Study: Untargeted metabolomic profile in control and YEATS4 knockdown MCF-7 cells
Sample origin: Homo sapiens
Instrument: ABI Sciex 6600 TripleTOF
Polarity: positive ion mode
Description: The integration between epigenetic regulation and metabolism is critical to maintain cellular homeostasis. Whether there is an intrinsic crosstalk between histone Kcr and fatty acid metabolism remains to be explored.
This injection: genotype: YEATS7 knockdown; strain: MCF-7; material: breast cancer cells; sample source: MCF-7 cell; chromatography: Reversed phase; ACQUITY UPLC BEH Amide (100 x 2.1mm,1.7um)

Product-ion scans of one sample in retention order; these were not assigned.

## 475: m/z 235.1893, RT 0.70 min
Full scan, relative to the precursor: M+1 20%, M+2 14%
41.0370 ... 5;
43.0563 ... 5;
44.0524 ... 9;
56.0504 ... 16;
61.0123 ... 26;
69.0727 ... 9;
86.0990 ... 100;
104.0550 ... 7;
105.0754 ... 30;
122.1042 ... 7

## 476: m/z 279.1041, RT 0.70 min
57.0703 ... 9;
121.0319 ... 3;
149.0292 ... 100;
201.0540 ... 4;
279.1023 ... 5

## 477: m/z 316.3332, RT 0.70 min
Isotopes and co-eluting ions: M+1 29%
57.0724 ... 24;
69.0704 ... 24;
71.0868 ... 29;
81.0706 ... 16;
88.0780 ... 18;
95.0878 ... 17;
97.1033 ... 16;
106.0891 ... 43;
149.0275 ... 58;
316.3329 ... 100

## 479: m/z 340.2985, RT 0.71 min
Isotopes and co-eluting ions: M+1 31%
55.0553 ... 25;
67.0565 ... 24;
70.0679 ... 81;
81.0706 ... 52;
140.1465 ... 100;
168.1797 ... 39;
198.1532 ... 25;
208.1762 ... 78;
226.1911 ... 70;
340.2963 ... 25

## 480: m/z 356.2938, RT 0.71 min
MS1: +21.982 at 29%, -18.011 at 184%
69.0727 ... 38;
74.0256 ... 93;
81.0718 ... 43;
95.0878 ... 52;
97.1019 ... 32;
208.1742 ... 35;
262.2624 ... 28;
292.2730 ... 53;
310.2906 ... 100;
338.2849 ... 69

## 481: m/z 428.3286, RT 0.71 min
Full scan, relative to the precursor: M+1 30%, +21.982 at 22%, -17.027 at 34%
55.0563 ... 50;
69.0727 ... 75;
81.0718 ... 75;
97.1075 ... 75;
109.1022 ... 75;
183.1407 ... 100;
291.2408 ... 75;
292.2706 ... 75;
310.2956 ... 75;
338.2849 ... 75

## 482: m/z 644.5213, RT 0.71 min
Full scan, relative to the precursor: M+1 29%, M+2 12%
45.0345 ... 6;
89.0633 ... 19;
133.0903 ... 30;
177.1165 ... 28;
221.1447 ... 8;
257.2544 ... 10;
301.2864 ... 6;
459.2912 ... 25;
617.4285 ... 100;
627.4844 ... 12

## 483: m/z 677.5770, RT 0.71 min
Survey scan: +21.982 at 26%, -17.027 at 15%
133.0903 ... 29;
221.9103 ... 29;
222.9226 ... 29;
338.2900 ... 29;
340.3092 ... 29;
459.3003 ... 43;
617.4250 ... 100;
627.5055 ... 29;
641.4742 ... 29;
644.5389 ... 43

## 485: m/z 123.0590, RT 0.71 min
42.0379 ... 3;
52.0190 ... 3;
53.0427 ... 5;
78.0360 ... 39;
79.0574 ... 3;
80.0514 ... 100;
96.0495 ... 3;
105.0494 ... 3;
106.0327 ... 5;
123.0626 ... 13

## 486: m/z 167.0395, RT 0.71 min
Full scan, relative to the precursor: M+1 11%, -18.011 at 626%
41.0406 ... 20;
43.0222 ... 20;
65.0384 ... 60;
67.0565 ... 20;
78.0373 ... 40;
79.0574 ... 20;
80.0551 ... 100;
81.0516 ... 20;
91.0626 ... 40;
149.0292 ... 40

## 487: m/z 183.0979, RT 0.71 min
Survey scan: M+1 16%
43.0176 ... 6;
55.0573 ... 4;
68.0626 ... 4;
81.0769 ... 4;
98.9847 ... 22;
115.0590 ... 10;
120.0552 ... 4;
142.0747 ... 6;
168.0722 ... 6;
183.1008 ... 100

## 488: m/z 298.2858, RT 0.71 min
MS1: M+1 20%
57.0703 ... 30;
70.0656 ... 30;
71.0892 ... 50;
81.0744 ... 30;
83.0886 ... 30;
95.0864 ... 61;
97.1047 ... 40;
107.0888 ... 40;
136.0639 ... 100;
210.1946 ... 40

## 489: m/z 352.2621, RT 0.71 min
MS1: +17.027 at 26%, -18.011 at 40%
57.0735 ... 36;
67.0577 ... 54;
79.0561 ... 54;
81.0706 ... 100;
83.0873 ... 36;
95.0892 ... 89;
121.1061 ... 54;
135.1181 ... 54;
140.0317 ... 54;
306.2563 ... 54

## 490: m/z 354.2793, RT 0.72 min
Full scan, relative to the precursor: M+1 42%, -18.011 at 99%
81.0731 ... 100;
91.0572 ... 60;
95.0906 ... 80;
107.0888 ... 80;
121.1046 ... 60;
123.1203 ... 60;
142.0328 ... 60;
143.0900 ... 60;
308.2714 ... 100;
336.2588 ... 60

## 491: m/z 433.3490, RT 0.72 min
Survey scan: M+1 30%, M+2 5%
69.0727 ... 9;
85.1030 ... 5;
97.0701 ... 7;
107.0888 ... 5;
147.1207 ... 9;
253.2063 ... 27;
271.2136 ... 100;
283.2569 ... 7;
289.2296 ... 96;
433.3535 ... 17

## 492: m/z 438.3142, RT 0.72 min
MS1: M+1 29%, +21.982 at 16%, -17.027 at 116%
57.0756 ... 10;
67.0554 ... 15;
71.0868 ... 20;
109.1037 ... 15;
149.0275 ... 20;
155.0122 ... 100;
271.2206 ... 15;
289.2273 ... 34;
378.2832 ... 15;
433.3505 ... 15

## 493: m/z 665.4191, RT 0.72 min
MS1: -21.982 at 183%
133.0886 ... 8;
155.0175 ... 8;
278.1170 ... 8;
352.1601 ... 16;
379.1748 ... 8;
512.9444 ... 8;
553.3703 ... 8;
608.4275 ... 8;
609.4366 ... 12;
638.4096 ... 100

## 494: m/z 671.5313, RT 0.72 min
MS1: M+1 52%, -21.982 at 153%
67.0577 ... 5;
91.0559 ... 5;
93.0704 ... 5;
95.0878 ... 6;
105.0739 ... 5;
119.0947 ... 5;
385.2937 ... 25;
638.3989 ... 10;
644.4711 ... 11;
671.5325 ... 100

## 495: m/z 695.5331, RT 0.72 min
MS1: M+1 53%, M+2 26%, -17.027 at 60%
67.0554 ... 2;
81.0756 ... 2;
93.0718 ... 4;
117.0758 ... 4;
131.0874 ... 5;
133.1032 ... 5;
161.1397 ... 3;
385.2882 ... 8;
671.5288 ... 10;
695.5319 ... 100

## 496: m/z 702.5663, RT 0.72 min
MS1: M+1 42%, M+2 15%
85.1017 ... 8;
89.0633 ... 20;
131.0762 ... 8;
133.0919 ... 67;
177.1146 ... 38;
221.1531 ... 8;
503.3234 ... 94;
685.5533 ... 20;
695.5245 ... 87;
702.5695 ... 100

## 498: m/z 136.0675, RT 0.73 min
65.0156 ... 6;
67.0311 ... 6;
91.0584 ... 6;
92.0252 ... 16;
94.0435 ... 11;
109.0580 ... 2;
119.0393 ... 100;
136.0703 ... 32

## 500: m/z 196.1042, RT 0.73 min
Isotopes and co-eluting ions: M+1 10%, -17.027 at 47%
81.0717 ... 3;
91.0570 ... 100;
107.0523 ... 5;
109.0668 ... 4;
113.0313 ... 4;
118.0661 ... 3;
119.0531 ... 51;
121.0317 ... 3;
136.0801 ... 62;
137.0639 ... 54

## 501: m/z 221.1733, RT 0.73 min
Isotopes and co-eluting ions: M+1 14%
55.0541 ... 17;
56.0503 ... 39;
61.0122 ... 33;
72.0807 ... 100;
91.0584 ... 48;
105.0709 ... 79;
107.0508 ... 18;
119.0515 ... 30;
136.0817 ... 26;
137.0639 ... 22

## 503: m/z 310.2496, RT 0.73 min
57.0702 ... 67;
69.0726 ... 31;
88.0778 ... 31;
130.0658 ... 38;
149.1010 ... 53;
236.1410 ... 47;
254.1483 ... 59;
264.2389 ... 38;
288.2978 ... 100;
292.2341 ... 38

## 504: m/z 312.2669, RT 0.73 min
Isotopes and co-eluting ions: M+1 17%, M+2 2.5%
67.0552 ... 36;
69.0714 ... 19;
70.0666 ... 88;
81.0730 ... 63;
84.0469 ... 43;
95.0863 ... 16;
121.1028 ... 19;
140.1463 ... 100;
180.1402 ... 53;
198.1548 ... 83

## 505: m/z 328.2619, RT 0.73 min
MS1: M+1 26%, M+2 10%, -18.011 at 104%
67.0564 ... 29;
69.0714 ... 23;
74.0254 ... 55;
81.0730 ... 65;
95.0904 ... 29;
98.9887 ... 29;
109.1021 ... 29;
264.2457 ... 29;
282.2521 ... 100;
310.2505 ... 42

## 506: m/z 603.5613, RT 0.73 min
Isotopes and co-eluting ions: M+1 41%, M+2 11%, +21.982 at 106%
69.0714 ... 2;
81.0704 ... 2;
83.0846 ... 2;
95.0877 ... 2;
97.1032 ... 2;
109.1050 ... 3;
111.1180 ... 2;
135.1227 ... 2;
265.2610 ... 6;
603.5623 ... 100

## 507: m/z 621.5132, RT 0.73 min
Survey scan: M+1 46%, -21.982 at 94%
81.0717 ... 5;
93.0730 ... 3;
121.1028 ... 3;
237.2328 ... 3;
265.2633 ... 3;
603.5623 ... 100;
621.5164 ... 41

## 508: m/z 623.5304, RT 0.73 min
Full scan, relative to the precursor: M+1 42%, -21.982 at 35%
81.0717 ... 4;
83.0885 ... 7;
105.0709 ... 4;
107.0872 ... 4;
109.1035 ... 4;
239.2458 ... 4;
337.2899 ... 5;
339.3035 ... 7;
621.5129 ... 14;
623.5327 ... 100

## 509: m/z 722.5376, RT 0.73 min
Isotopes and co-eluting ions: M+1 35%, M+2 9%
89.0619 ... 10;
131.0775 ... 5;
133.0900 ... 16;
175.1001 ... 5;
177.1180 ... 10;
247.2128 ... 7;
335.2719 ... 19;
623.5291 ... 69;
705.5067 ... 53;
722.5331 ... 100
